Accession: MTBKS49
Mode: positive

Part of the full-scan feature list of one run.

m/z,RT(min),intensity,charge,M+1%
780.551,14.14,5.1e1,-,-
233.147,14.14,3.0e1,-,-
206.097,14.14,2.9e1,-,-
435.284,14.14,2.5e1,-,-
297.077,14.14,2.5e1,-,-
144.985,14.14,2.4e1,-,-
245.225,14.15,4.3e1,-,-
570.477,14.15,3.8e1,-,-
409.267,14.15,3.2e1,-,-
614.483,14.15,2.5e1,-,-
341.203,14.15,2.5e1,-,-
632.400,14.16,7.7e1,-,-
382.245,14.16,6.6e1,-,-
398.235,14.16,5.0e1,-,-
665.398,14.16,3.5e1,-,-
450.209,14.16,2.4e1,-,-
422.374,14.16,2.3e1,-,-
631.393,14.16,8.3e1,-,-
381.237,14.16,6.7e1,-,-
356.282,14.16,5.1e1,-,-
384.248,14.16,4.8e1,-,-
654.409,14.16,3.5e1,-,-
648.393,14.16,2.6e1,-,-
603.427,14.16,2.5e1,-,-
139.988,14.17,5.0e1,-,-
337.146,14.17,4.8e1,-,-
397.238,14.17,3.3e1,-,-
369.232,14.17,3.3e1,-,-
318.207,14.17,3.1e1,-,-
407.251,14.17,2.9e1,-,-
261.213,14.17,2.4e1,-,-
649.400,14.18,8.2e1,-,-
140.994,14.18,5.6e1,-,-
409.261,14.18,3.7e1,-,-
289.181,14.18,2.4e1,-,-
598.392,14.19,9.2e1,-,-
673.413,14.19,6.7e1,-,-
315.190,14.19,5.0e1,-,-
583.401,14.19,4.5e1,-,-
111.518,14.19,3.9e1,-,-
181.118,14.19,3.4e1,-,-
424.257,14.19,2.4e1,-,-
384.254,14.20,5.2e1,-,-
316.198,14.20,3.7e1,-,-
369.244,14.20,2.8e1,-,-
756.554,14.20,2.5e1,-,-
333.206,14.20,2.5e1,-,-
597.388,14.21,9.3e1,-,-
672.422,14.21,9.2e1,-,-
280.243,14.21,6.6e1,-,-
619.427,14.21,6.1e1,-,-
186.979,14.21,3.4e1,-,-
650.410,14.21,5.5e1,1,53
398.242,14.21,5.0e1,-,-
343.221,14.21,4.8e1,-,-
245.222,14.21,3.6e1,-,-
377.222,14.21,3.2e1,-,-
385.235,14.21,2.7e1,-,-
779.534,14.22,7.6e1,-,-
574.392,14.22,5.9e1,-,-
299.197,14.22,5.1e1,-,-
655.394,14.22,4.4e1,-,-
583.407,14.22,3.5e1,-,-
666.406,14.22,2.6e1,-,-
588.415,14.22,2.5e1,-,-
582.399,14.23,4.6e1,-,-
347.231,14.23,3.2e1,-,-
167.103,14.23,2.9e1,-,-
663.416,14.23,2.6e1,-,-
313.261,14.23,2.4e1,-,-
365.241,14.24,4.1e1,-,-
284.905,14.24,2.5e1,-,-
359.224,14.24,2.5e1,-,-
303.188,14.24,2.3e1,-,-
382.243,14.25,6.2e1,-,-
732.556,14.25,6.1e1,-,-
291.190,14.25,4.8e1,1,27
660.419,14.25,4.6e1,-,-
139.986,14.25,4.4e1,-,-
395.248,14.25,4.0e1,-,-
408.252,14.25,2.9e1,-,-
144.980,14.26,3.3e1,-,-
614.392,14.26,3.0e1,-,-
647.387,14.26,2.8e1,-,-
435.281,14.26,2.7e1,-,-
299.194,14.27,4.5e1,-,-
582.406,14.27,3.1e1,-,-
392.280,14.27,2.5e1,-,-
619.424,14.28,4.4e1,-,-
223.982,14.28,3.0e1,-,-
780.539,14.29,6.2e1,-,-
140.988,14.29,6.1e1,-,-
142.986,14.29,2.4e1,-,-
574.402,14.30,4.7e1,-,-
356.279,14.30,3.3e1,-,-
106.906,14.31,2.5e1,-,-
318.214,14.32,2.3e1,-,-
177.052,14.33,7.5e1,-,-
223.988,14.33,2.6e1,-,-
328.264,14.35,4.5e1,-,-
653.253,14.35,3.0e1,-,-
733.568,14.36,2.8e1,-,-
800.511,14.36,2.4e1,-,-
733.548,14.37,2.8e1,-,-
367.178,14.38,3.8e1,-,-
390.304,14.38,3.2e1,-,-
712.455,14.38,2.7e1,-,-
139.986,14.38,3.8e1,-,-
655.270,14.39,6.5e1,-,-
399.304,14.39,3.4e1,-,-
654.258,14.39,2.9e1,-,-
284.906,14.39,2.6e1,-,-
390.309,14.40,3.1e1,-,-
242.956,14.40,2.9e1,-,-
615.393,14.42,4.2e1,-,-
653.264,14.42,3.5e1,-,-
605.110,14.43,2.6e1,-,-
672.420,14.43,2.6e1,-,-
732.556,14.43,6.2e1,-,-
106.906,14.43,2.6e1,-,-
570.499,14.43,2.4e1,-,-
638.436,14.44,5.9e1,-,-
639.429,14.44,2.7e1,-,-
757.478,14.44,2.4e1,-,-
471.245,14.45,7.8e1,-,-
284.907,14.47,2.4e1,-,-
507.181,14.48,4.7e1,-,-
781.543,14.48,3.1e1,-,-
367.185,14.48,3.0e1,-,-
758.464,14.48,2.4e1,-,-
779.535,14.49,5.4e1,-,-
140.992,14.50,3.9e1,-,-
659.386,14.51,2.4e1,-,-
607.107,14.51,2.4e1,-,-
186.979,14.52,3.4e1,-,-
242.951,14.53,4.3e1,-,-
297.078,14.53,2.9e1,-,-
756.530,14.53,2.6e1,-,-
632.391,14.54,3.5e1,-,-
112.516,14.54,2.5e1,-,-
780.547,14.54,5.7e1,-,-
138.979,14.54,4.9e1,-,-
715.189,14.54,2.4e1,-,-
383.251,14.56,4.1e1,-,-
139.988,14.56,3.1e1,-,-
367.258,14.57,3.7e1,-,-
632.399,14.57,3.6e1,-,-
639.423,14.57,3.0e1,-,-
366.252,14.58,3.2e1,-,-
597.396,14.58,3.1e1,-,-
582.404,14.58,2.6e1,-,-
738.488,14.58,2.6e1,-,-
317.197,14.58,2.4e1,-,-
633.411,14.59,9.2e1,1,62
656.418,14.59,6.4e1,-,-
584.416,14.59,5.0e1,1,51
382.246,14.59,3.5e1,-,-
672.408,14.59,3.2e1,-,-
605.107,14.60,4.8e1,-,-
602.419,14.60,4.2e1,-,-
382.238,14.60,3.3e1,-,-
618.411,14.60,7.1e1,-,-
450.265,14.60,5.4e1,-,-
381.242,14.60,4.4e1,-,-
472.247,14.60,2.7e1,-,-
633.406,14.61,8.3e1,-,-
242.956,14.62,4.3e1,-,-
779.530,14.62,4.0e1,-,-
781.562,14.62,2.9e1,-,-
897.520,14.62,2.6e1,-,-
732.550,14.63,5.4e1,-,-
391.274,14.63,3.2e1,-,-
106.909,14.63,2.5e1,-,-
619.413,14.64,3.3e1,-,-
738.505,14.64,2.8e1,-,-
264.634,14.65,2.9e1,-,-
650.411,14.65,2.5e1,-,-
757.454,14.65,2.5e1,-,-
598.399,14.65,2.5e1,-,-
450.271,14.65,4.9e1,-,-
223.183,14.65,4.7e1,-,-
619.425,14.65,3.3e1,-,-
385.339,14.65,2.4e1,-,-
581.386,14.67,3.6e1,-,-
326.231,14.68,4.0e1,-,-
295.247,14.68,2.7e1,-,-
650.396,14.68,2.5e1,-,-
182.962,14.69,5.3e1,-,-
649.401,14.69,3.4e1,-,-
237.219,14.69,2.3e1,-,-
138.977,14.70,4.7e1,-,-
311.243,14.70,4.5e1,-,-
605.096,14.70,3.9e1,-,-
260.237,14.70,3.5e1,-,-
383.259,14.70,2.4e1,-,-
263.953,14.71,8.3e1,-,-
245.201,14.71,3.3e1,-,-
328.247,14.71,7.4e1,-,-
263.958,14.71,6.5e1,-,-
236.160,14.71,4.1e1,-,-
736.479,14.71,3.0e1,-,-
494.320,14.71,2.4e1,-,-
780.541,14.72,5.7e1,-,-
238.179,14.73,5.6e1,-,-
326.234,14.73,4.4e1,-,-
294.240,14.73,4.2e1,-,-
295.251,14.73,3.2e1,-,-
264.863,14.74,9.2e1,-,-
897.507,14.74,2.8e1,-,-
897.519,14.75,2.8e1,-,-
265.181,14.76,4.3e1,-,-
391.280,14.76,3.2e1,-,-
265.256,14.76,9.3e1,-,-
229.139,14.76,2.7e1,-,-
144.982,14.76,2.4e1,-,-
279.247,14.77,2.7e1,-,-
450.271,14.78,4.7e1,-,-
311.238,14.78,3.6e1,-,-
649.411,14.80,3.2e1,-,-
145.952,14.80,2.3e1,-,-
382.242,14.81,3.3e1,-,-
634.415,14.81,3.2e1,-,-
255.227,14.81,3.1e1,-,-
781.545,14.82,2.7e1,-,-
117.960,14.82,2.4e1,-,-
730.539,14.82,2.6e1,-,-
381.228,14.83,3.9e1,-,-
145.955,14.83,3.3e1,-,-
607.102,14.83,2.6e1,-,-
605.109,14.84,5.2e1,-,-
738.499,14.85,2.7e1,-,-
383.258,14.85,2.6e1,-,-
179.067,14.85,2.4e1,-,-
631.390,14.86,3.5e1,-,-
506.178,14.86,2.7e1,-,-
655.398,14.87,2.4e1,-,-
754.532,14.87,2.3e1,-,-
145.954,14.88,3.7e1,-,-
633.413,14.89,5.4e1,-,-
733.552,14.89,2.9e1,-,-
705.438,14.89,2.6e1,-,-
243.881,14.90,9.6e1,-,-
616.404,14.90,7.3e1,-,-
432.255,14.90,4.8e1,-,-
633.401,14.91,4.6e1,-,-
608.268,14.91,3.9e1,-,-
140.992,14.91,3.5e1,-,-
450.274,14.92,3.8e1,-,-
601.421,14.92,3.3e1,-,-
229.139,14.92,3.1e1,-,-
113.015,14.92,2.6e1,-,-
487.219,14.93,5.6e1,-,-
749.469,14.93,5.3e1,1,42
264.235,14.93,3.7e1,-,-
284.908,14.93,3.6e1,-,-
315.194,14.93,2.8e1,-,-
112.516,14.93,2.6e1,-,-
337.162,14.93,9.5e1,-,-
149.022,14.93,8.1e1,-,-
143.958,14.93,7.3e1,-,-
184.984,14.93,6.4e1,-,-
117.962,14.93,3.7e1,-,-
339.163,14.93,3.4e1,-,-
505.182,14.94,9.4e1,-,-
609.265,14.94,9.0e1,-,-
281.244,14.94,7.0e1,-,-
354.330,14.94,5.4e1,-,-
186.980,14.94,3.0e1,-,-
229.141,14.94,2.9e1,-,-
338.171,14.94,2.7e1,-,-
738.491,14.96,2.9e1,-,-
781.533,14.97,3.2e1,-,-
686.240,14.98,4.3e1,-,-
336.319,14.98,3.5e1,-,-
242.953,14.98,2.8e1,-,-
616.413,14.98,5.9e1,-,-
683.260,14.98,3.9e1,-,-
991.556,14.98,2.4e1,1,75
651.248,14.99,7.8e1,-,-
699.257,14.99,5.5e1,-,-
695.293,14.99,4.2e1,-,-
702.250,14.99,3.7e1,-,-
494.319,14.99,2.8e1,-,-
367.337,14.99,2.6e1,-,-
727.169,14.99,2.6e1,-,-
679.186,15.00,9.7e1,1,47
688.263,15.00,9.4e1,-,-
1257.508,15.00,7.1e1,1,69
615.395,15.00,6.9e1,-,-
385.342,15.00,6.0e1,-,-
717.259,15.00,4.2e1,-,-
610.264,15.00,3.8e1,-,-
667.243,15.00,3.0e1,-,-
641.263,15.00,2.6e1,-,-
733.550,15.00,2.5e1,-,-
1279.480,15.01,5.0e1,-,-
726.266,15.01,4.3e1,-,-
710.284,15.01,4.3e1,-,-
367.326,15.01,3.4e1,-,-
694.286,15.02,8.3e1,-,-
738.513,15.02,2.8e1,-,-
622.534,15.03,9.4e1,-,-
748.480,15.03,8.8e1,-,-
625.755,15.03,7.0e1,-,-
619.250,15.03,5.9e1,-,-
701.240,15.03,5.8e1,-,-
721.263,15.03,5.1e1,-,-
103.956,15.03,3.9e1,-,-
308.291,15.03,3.2e1,-,-
652.250,15.04,9.3e1,-,-
656.277,15.04,8.6e1,-,-
719.249,15.04,6.6e1,-,-
778.523,15.04,6.6e1,-,-
701.250,15.04,6.2e1,-,-
796.521,15.04,6.2e1,-,-
101.008,15.04,5.4e1,-,-
661.226,15.04,5.1e1,-,-
680.181,15.04,5.1e1,-,-
690.282,15.04,5.0e1,-,-
802.468,15.04,4.4e1,-,-
657.257,15.04,4.4e1,-,-
339.276,15.04,3.1e1,-,-
737.259,15.04,2.9e1,-,-
112.516,15.04,2.8e1,-,-
607.294,15.04,2.7e1,-,-
189.998,15.04,8.0e1,-,-
708.250,15.04,5.4e1,-,-
611.454,15.04,5.3e1,-,-
756.550,15.04,4.7e1,-,-
690.269,15.04,4.6e1,-,-
1280.492,15.04,4.2e1,1,51
710.271,15.04,3.5e1,-,-
763.203,15.04,2.7e1,-,-
616.401,15.05,6.1e1,-,-
699.273,15.05,5.4e1,-,-
191.994,15.05,3.4e1,-,-
737.471,15.05,2.7e1,-,-
612.477,15.05,2.6e1,-,-
775.490,15.05,2.5e1,-,-
742.261,15.05,2.3e1,-,-
111.519,15.06,6.6e1,-,-
625.584,15.06,6.3e1,-,-
139.987,15.06,5.2e1,-,-
138.978,15.07,9.4e1,-,-
627.273,15.07,7.3e1,-,-
684.222,15.07,4.6e1,-,-
605.101,15.07,3.1e1,-,-
646.261,15.07,2.6e1,-,-
133.972,15.07,2.5e1,-,-
583.424,15.08,7.1e1,-,-
117.960,15.08,4.6e1,-,-
631.405,15.08,3.9e1,-,-
239.234,15.09,6.0e1,1,20
600.419,15.09,4.9e1,-,-
245.879,15.09,4.8e1,-,-
780.535,15.10,4.9e1,-,-
975.551,15.10,4.2e1,-,-
100.011,15.11,8.0e1,-,-
785.468,15.11,7.5e1,-,-
188.959,15.11,3.6e1,-,-
736.484,15.12,3.4e1,-,-
733.551,15.12,2.9e1,-,-
184.983,15.13,6.8e1,-,-
262.250,15.13,6.1e1,-,-
615.406,15.13,4.9e1,-,-
528.150,15.13,3.3e1,-,-
742.532,15.13,2.9e1,-,-
633.416,15.14,6.1e1,-,-
467.232,15.14,5.2e1,-,-
605.110,15.14,3.5e1,-,-
786.478,15.14,3.5e1,-,-
101.966,15.14,3.0e1,-,-
570.504,15.14,2.8e1,-,-
133.976,15.14,2.6e1,-,-
143.959,15.14,8.4e1,-,-
732.557,15.14,5.1e1,-,-
684.214,15.14,2.5e1,-,-
146.980,15.14,2.4e1,-,-
141.981,15.14,2.3e1,-,-
432.248,15.15,5.2e1,-,-
716.518,15.15,3.7e1,-,-
745.458,15.15,3.4e1,-,-
607.103,15.15,2.4e1,-,-
472.245,15.16,8.5e1,-,-
633.421,15.16,4.6e1,-,-
637.429,15.16,4.5e1,-,-
779.533,15.16,4.2e1,-,-
338.273,15.17,9.8e1,-,-
101.506,15.17,6.2e1,-,-
507.170,15.17,3.9e1,-,-
672.410,15.17,3.5e1,-,-
797.452,15.17,3.4e1,-,-
284.904,15.17,2.9e1,-,-
928.256,15.17,2.4e1,-,-
677.460,15.17,2.4e1,-,-
789.484,15.18,7.0e1,1,65
117.959,15.18,4.7e1,-,-
634.418,15.18,3.3e1,-,-
927.236,15.18,3.0e1,-,-
480.312,15.18,2.4e1,-,-
